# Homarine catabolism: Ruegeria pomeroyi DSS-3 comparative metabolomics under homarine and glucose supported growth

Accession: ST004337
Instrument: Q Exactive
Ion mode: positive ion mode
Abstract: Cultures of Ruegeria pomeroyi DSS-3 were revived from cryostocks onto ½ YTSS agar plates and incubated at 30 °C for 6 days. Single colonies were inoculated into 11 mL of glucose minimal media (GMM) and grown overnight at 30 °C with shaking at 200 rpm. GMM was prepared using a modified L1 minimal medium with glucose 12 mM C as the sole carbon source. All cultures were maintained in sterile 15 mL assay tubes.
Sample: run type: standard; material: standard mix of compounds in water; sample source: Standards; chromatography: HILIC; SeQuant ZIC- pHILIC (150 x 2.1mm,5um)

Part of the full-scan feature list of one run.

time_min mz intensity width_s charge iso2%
13.61 318.112 1.8e4 47 - -
13.63 529.972 1.1e5 21 1 17
13.63 572.001 5.8e4 16 - -
13.63 163.033 4.0e4 60 - -
13.63 383.530 3.7e4 10 2 -
13.63 228.232 2.0e4 140 - -
13.63 150.091 1.7e4 12 - -
13.63 198.128 1.5e4 48 - -
13.63 155.982 1.5e4 35 - -
13.64 589.009 3.3e4 10 - -
13.64 804.049 2.5e4 18 - -
13.66 546.999 1.7e4 14 - -
13.66 208.170 1.5e4 22 - -
13.66 179.162 1.5e4 16 - -
13.67 184.949 8.2e4 15 - -
13.67 270.148 4.2e4 10 - -
13.67 357.918 2.2e4 8 - -
13.67 767.061 2.0e4 10 - -
13.69 245.008 4.4e4 7 - -
13.69 150.103 1.8e4 22 - -
13.69 100.087 1.5e4 14 - -
13.70 240.957 2.4e4 11 - -
13.70 211.169 2.4e4 39 - -
13.70 115.123 2.3e4 85 - -
13.70 304.898 2.3e4 15 - -
13.70 190.011 1.6e4 8 - -
13.72 340.081 1.0e5 12 - -
13.72 164.921 6.0e4 17 - -
13.72 223.945 4.1e4 10 - -
13.72 148.060 2.4e4 16 - -
13.72 146.211 2.4e4 20 - -
13.72 318.975 2.2e4 13 - -
13.72 627.940 2.0e4 9 - -
13.73 154.044 2.0e4 53 - -
13.73 200.923 2.0e4 9 - -
13.73 110.060 2.0e4 15 - -
13.73 256.166 2.0e4 32 - -
13.73 323.931 1.8e4 8 - -
13.73 165.064 1.6e4 58 - -
13.73 163.050 1.5e4 7 - -
13.75 257.091 1.2e5 18 - -
13.75 162.967 3.2e4 8 - -
13.75 240.142 3.1e4 35 - -
13.75 864.028 2.2e4 9 - -
13.75 102.055 1.9e4 54 - -
13.77 163.075 3.2e4 42 - -
13.77 145.659 2.7e4 22 - -
13.77 158.012 1.9e4 7 - -
13.77 230.248 1.6e4 11 - -
13.77 193.134 1.5e4 31 - -
13.78 338.924 2.7e4 10 - -
13.78 183.102 1.7e4 17 - -
13.80 60.067 3.7e4 18 - -
13.80 236.074 1.6e4 9 - -
13.80 398.910 1.5e4 7 - -
13.81 136.062 1.2e5 120 - -
13.81 171.102 2.3e4 31 - -
13.81 199.181 2.2e4 22 - -
13.81 133.061 2.1e4 31 - -
13.81 420.332 2.0e4 45 - -
13.81 215.087 1.9e4 23 - -
13.81 481.903 1.5e4 4 - -
13.83 304.248 2.0e4 12 - -
13.83 128.107 1.9e4 32 - -
13.83 61.062 1.7e4 57 - -
13.84 244.191 2.5e4 44 - -
13.84 146.578 2.1e4 11 - -
13.84 150.091 1.8e4 30 - -
13.84 166.050 1.7e4 55 - -
13.86 147.115 1.3e5 22 - -
13.86 84.064 1.2e5 103 - -
13.86 137.983 9.3e4 15 - -
13.86 86.097 5.9e4 21 - -
13.86 246.021 5.5e4 45 - -
13.86 292.942 3.2e4 33 - -
13.86 203.998 2.1e4 24 - -
13.86 212.143 2.1e4 21 - -
13.86 234.185 2.0e4 58 - -
13.86 372.926 2.0e4 30 - -
13.86 226.781 1.8e4 7 - -
13.86 179.126 1.5e4 16 - -
13.86 166.086 1.5e4 5 - -
13.87 112.062 4.4e4 8 - -
13.87 104.107 3.6e4 14 - -
13.87 226.778 1.8e4 32 - -
13.87 108.057 1.6e4 8 - -
13.87 537.166 1.5e4 6 - -
13.89 218.975 4.6e4 45 - -
13.89 262.034 2.7e4 25 - -
13.89 593.003 2.4e4 16 - -
13.89 278.087 2.2e4 13 - -
13.89 84.058 2.2e4 60 - -
13.89 146.026 1.8e4 12 - -
13.89 106.052 1.8e4 6 - -
13.91 245.025 3.2e4 43 - -
13.91 264.977 2.7e4 15 - -
13.91 158.012 2.2e4 10 - -
13.91 695.913 2.1e4 21 - -
13.91 199.169 1.9e4 27 - -
13.91 226.159 1.8e4 29 - -
13.92 307.083 9.0e4 11 - -
13.92 187.000 8.6e4 22 - -
13.92 140.995 4.2e4 20 - -
13.92 711.126 3.6e4 17 - -
13.92 615.157 3.1e4 16 - -
13.92 224.100 1.7e4 54 - -
13.92 104.037 1.7e4 27 - -
13.92 88.022 1.6e4 9 - -
13.92 169.086 1.5e4 24 - -
13.92 156.138 1.5e4 23 - -
13.94 179.994 2.3e4 20 - -
13.94 767.046 2.2e4 14 - -
13.94 106.053 2.2e4 8 - -
13.94 172.097 1.7e4 28 - -
13.94 256.227 1.6e4 36 - -
13.94 307.585 1.6e4 13 - -
13.94 62.049 1.5e4 7 - -
13.95 260.001 8.4e4 51 - -
13.95 674.073 4.2e4 20 - -
13.95 467.922 2.2e4 26 - -
13.95 124.076 2.1e4 24 - -
13.95 171.138 2.0e4 52 - -
13.95 597.958 2.0e4 21 - -
13.95 512.892 1.8e4 13 - -
13.95 290.072 1.6e4 14 - -
13.97 669.079 1.3e5 16 1 58
13.97 248.022 7.6e4 30 - -
13.97 60.082 2.6e4 24 - -
13.97 96.081 1.9e4 65 - -
13.97 144.102 1.9e4 26 - -
13.97 169.032 1.7e4 23 - -
13.97 229.072 1.6e4 54 - -
13.97 120.056 1.5e4 14 - -
13.98 317.991 4.3e4 38 - -
13.98 208.982 3.4e4 29 - -
13.98 175.038 3.1e4 21 - -
13.98 363.015 2.8e4 17 - -
13.98 256.263 2.6e4 65 - -
13.98 676.071 2.5e4 20 - -
13.98 230.995 2.3e4 30 - -
13.98 294.975 1.8e4 26 - -
13.98 146.578 1.6e4 9 - -
13.98 135.102 1.5e4 10 - -
14.00 124.041 1.6e5 7 - -
14.00 94.546 3.5e4 11 - -
14.00 195.122 1.7e4 55 - -
14.00 290.032 1.5e4 7 - -
14.02 137.983 1.0e5 12 - -
14.02 465.926 4.9e4 31 - -
14.02 60.067 3.7e4 31 - -
14.02 204.027 2.9e4 23 - -
14.02 478.010 2.9e4 20 - -
14.02 580.919 2.4e4 19 - -
14.02 243.207 2.1e4 34 - -
14.02 675.074 1.8e4 17 - -
14.02 98.060 1.8e4 51 - -
14.02 116.002 1.5e4 6 - -
14.03 256.030 4.9e4 21 - -
14.03 353.997 3.1e4 23 - -
14.03 298.059 2.7e4 22 - -
14.03 179.010 2.6e4 31 - -
14.03 204.994 2.1e4 47 - -
14.03 130.061 1.6e4 117 - -
14.05 91.055 3.8e4 82 - -
14.05 355.368 1.5e4 37 - -
14.06 100.076 1.1e5 110 - -
14.06 202.997 1.1e5 54 - -
14.06 95.050 3.9e4 107 - -
14.06 315.067 2.3e4 22 - -
14.06 274.041 2.1e4 20 - -
14.06 472.878 1.5e4 25 - -
14.08 602.913 1.6e4 13 - -
14.08 700.868 1.5e4 18 - -
14.11 297.057 1.4e5 24 - -
14.11 215.016 3.3e4 23 - -
14.11 235.950 2.1e4 33 - -
14.11 242.223 1.9e4 60 - -
14.13 215.081 1.2e5 33 - -
14.13 252.977 6.9e4 33 - -
14.13 333.968 2.3e4 40 - -
14.13 148.112 1.7e4 141 - -
14.13 154.086 1.5e4 49 - -
14.13 112.040 1.5e4 43 - -
14.13 278.012 1.5e4 38 - -
14.14 156.991 1.7e5 4 - -
14.14 97.076 1.5e5 4 - -
14.14 141.113 1.0e5 247 - -
14.14 103.087 9.7e4 4 - -
14.14 85.077 9.0e4 4 - -
14.14 89.071 7.6e4 4 - -
14.14 117.066 7.6e4 4 - -
14.14 111.092 7.0e4 6 - -
14.14 69.045 6.4e4 5 - -
14.14 91.051 6.2e4 24 - -
14.14 102.067 6.1e4 4 - -
14.14 76.076 5.9e4 4 - -
14.14 126.103 5.9e4 4 - -
14.14 127.087 4.9e4 4 - -
14.14 115.087 3.8e4 5 - -
14.14 117.102 3.6e4 5 - -
